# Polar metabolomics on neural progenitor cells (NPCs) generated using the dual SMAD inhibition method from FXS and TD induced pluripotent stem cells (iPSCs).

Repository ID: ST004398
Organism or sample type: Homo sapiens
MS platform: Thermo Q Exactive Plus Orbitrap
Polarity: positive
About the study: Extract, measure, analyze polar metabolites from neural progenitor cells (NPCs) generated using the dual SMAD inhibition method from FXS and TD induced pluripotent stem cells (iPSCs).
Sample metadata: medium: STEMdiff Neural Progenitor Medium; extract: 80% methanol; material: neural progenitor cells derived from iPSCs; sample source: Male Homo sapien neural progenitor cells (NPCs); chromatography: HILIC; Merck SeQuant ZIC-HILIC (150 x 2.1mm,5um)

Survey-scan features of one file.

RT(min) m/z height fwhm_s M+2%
0.10 277.128 5.3e4 102 -
0.12 186.113 5.0e4 19 -
0.12 188.129 4.2e4 7 -
0.12 170.092 3.3e4 6 -
0.17 219.185 3.6e4 10 -
0.19 209.060 3.9e4 12 -
0.22 161.071 5.1e4 23 -
0.22 164.115 4.5e4 42 -
0.22 154.123 3.2e4 9 -
0.24 353.207 4.6e4 46 -
0.24 490.426 4.2e4 10 -
0.27 251.090 5.4e4 39 -
0.27 214.099 4.2e4 19 -
0.27 182.118 3.9e4 25 -
0.29 242.130 4.1e4 9 -
0.29 316.188 4.0e4 13 -
0.29 165.091 3.9e4 19 -
0.29 208.133 3.8e4 13 -
0.29 211.133 3.5e4 9 -
0.31 117.074 4.2e4 10 -
0.36 125.090 4.4e4 25 -
0.36 103.956 4.4e4 12 -
0.36 235.180 3.6e4 12 -
0.36 112.112 3.6e4 16 -
0.41 424.363 4.5e4 7 -
0.41 321.264 3.9e4 10 -
0.43 201.160 4.6e4 20 -
0.43 105.070 4.3e4 55 -
0.43 322.910 3.7e4 10 -
0.48 171.156 6.6e4 36 -
0.48 186.149 4.4e4 26 -
0.48 176.082 4.3e4 27 -
0.48 169.122 3.7e4 19 -
0.51 337.146 4.0e4 20 -
0.51 205.108 3.5e4 9 -
0.60 204.087 4.5e4 56 -
0.63 127.062 5.0e4 26 -
0.63 278.202 4.2e4 12 -
0.65 130.123 5.8e4 98 -
0.65 117.074 4.4e4 10 -
